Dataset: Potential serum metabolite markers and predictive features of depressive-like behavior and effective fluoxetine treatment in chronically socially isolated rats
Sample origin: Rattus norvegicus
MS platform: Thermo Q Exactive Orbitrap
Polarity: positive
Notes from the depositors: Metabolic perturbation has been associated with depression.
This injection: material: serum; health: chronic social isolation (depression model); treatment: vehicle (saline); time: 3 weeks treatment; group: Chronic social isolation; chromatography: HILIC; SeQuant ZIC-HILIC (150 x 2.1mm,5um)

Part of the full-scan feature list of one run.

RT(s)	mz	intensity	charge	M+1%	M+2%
6	84.057	4.1e5	-	-	-
6	83.055	5.1e4	-	-	-
21	83.068	6.9e4	-	-	-
24	105.042	3.2e5	-	-	-
31	95.059	3.8e4	-	-	-
35	105.042	3.6e5	-	-	-
35	108.068	3.1e5	-	-	-
42	211.132	6.3e5	-	-	-
46	183.101	1.0e6	-	-	-
46	88.039	5.9e5	-	-	-
46	342.336	5.0e5	-	-	-
46	370.367	2.6e5	1	23	-
46	366.336	2.6e5	-	-	-
46	390.336	1.3e5	-	-	-
46	368.351	1.1e5	-	-	-
46	105.110	6.4e4	-	-	-
52	664.456	1.2e6	-	-	-
52	706.611	1.1e6	1	44	-
52	896.768	2.5e5	-	-	-
52	899.786	1.0e5	-	-	-
56	671.574	1.6e6	1	51	-
56	209.153	1.6e6	-	-	-
56	319.226	1.3e6	-	-	-
56	738.600	1.3e6	-	-	-
56	317.210	1.2e6	-	-	-
56	315.194	1.1e6	-	-	-
56	335.221	9.8e5	-	-	-
56	135.080	8.8e5	-	-	-
56	147.116	8.0e5	-	-	-
56	175.148	7.2e5	-	-	-
56	131.085	6.8e5	-	-	-
56	133.101	6.2e5	-	-	-
56	135.117	5.9e5	-	-	-
56	333.205	5.9e5	-	-	-
56	165.091	5.8e5	-	-	-
56	115.054	5.5e5	-	-	-
56	351.215	5.1e5	-	-	-
56	129.070	5.0e5	-	-	-
56	121.101	4.9e5	-	-	-
56	145.101	4.7e5	-	-	-
56	152.070	4.3e5	-	-	-
56	132.080	4.2e5	-	-	-
56	109.101	4.0e5	-	-	-
56	149.096	3.6e5	-	-	-
56	193.158	3.6e5	-	-	-
56	207.057	3.4e5	-	-	-
56	211.169	2.9e5	-	-	-
56	846.750	1.1e5	-	-	-
59	183.101	1.6e6	-	-	-
59	253.179	1.1e6	-	-	-
59	556.440	6.3e5	-	-	-
59	171.149	4.7e5	-	-	-
59	211.132	4.7e5	-	-	-
59	235.168	4.5e5	-	-	-
59	143.106	3.2e5	-	-	-
59	251.184	3.1e5	-	-	-
59	386.253	3.1e5	-	-	-
59	137.096	3.0e5	-	-	-
59	123.080	2.8e5	-	-	-
59	221.153	2.7e5	-	-	-
59	169.085	2.3e5	-	-	-
59	194.117	2.3e5	-	-	-
59	219.174	2.2e5	-	-	-
59	239.163	2.1e5	-	-	-
59	284.185	1.7e5	-	-	-
59	200.164	1.5e5	-	-	-
59	139.075	1.5e5	-	-	-
59	614.481	1.5e5	-	-	-
59	83.049	1.3e5	-	-	-
59	207.137	1.3e5	-	-	-
59	167.106	1.1e5	-	-	-
59	97.065	9.9e4	-	-	-
59	153.091	9.0e4	-	-	-
59	171.138	8.2e4	-	-	-
62	251.084	1.6e6	-	-	-
62	61.040	1.5e6	-	-	-
62	179.117	1.3e6	-	-	-
62	84.057	1.2e6	-	-	-
62	114.091	1.0e6	-	-	-
62	138.995	5.4e5	-	-	-
62	874.782	5.4e5	1	67	-
62	226.143	5.0e5	-	-	-
62	627.533	4.4e5	-	-	-
62	139.111	3.3e5	-	-	-
62	872.767	3.3e5	1	65	-
62	102.066	3.0e5	-	-	-
62	848.767	2.3e5	1	69	-
62	125.096	2.3e5	-	-	-
62	101.071	2.2e5	-	-	-
62	128.107	1.8e5	-	-	-
62	269.137	1.7e5	-	-	-
62	180.101	1.6e5	-	-	-
62	166.086	1.4e5	-	-	-
62	599.502	1.3e5	-	-	-
62	221.128	1.2e5	-	-	-
62	141.102	5.6e4	-	-	-
66	208.133	1.2e6	-	-	-
66	83.063	5.4e5	-	-	-
66	206.117	4.2e5	-	-	-
66	342.336	2.2e5	-	-	-
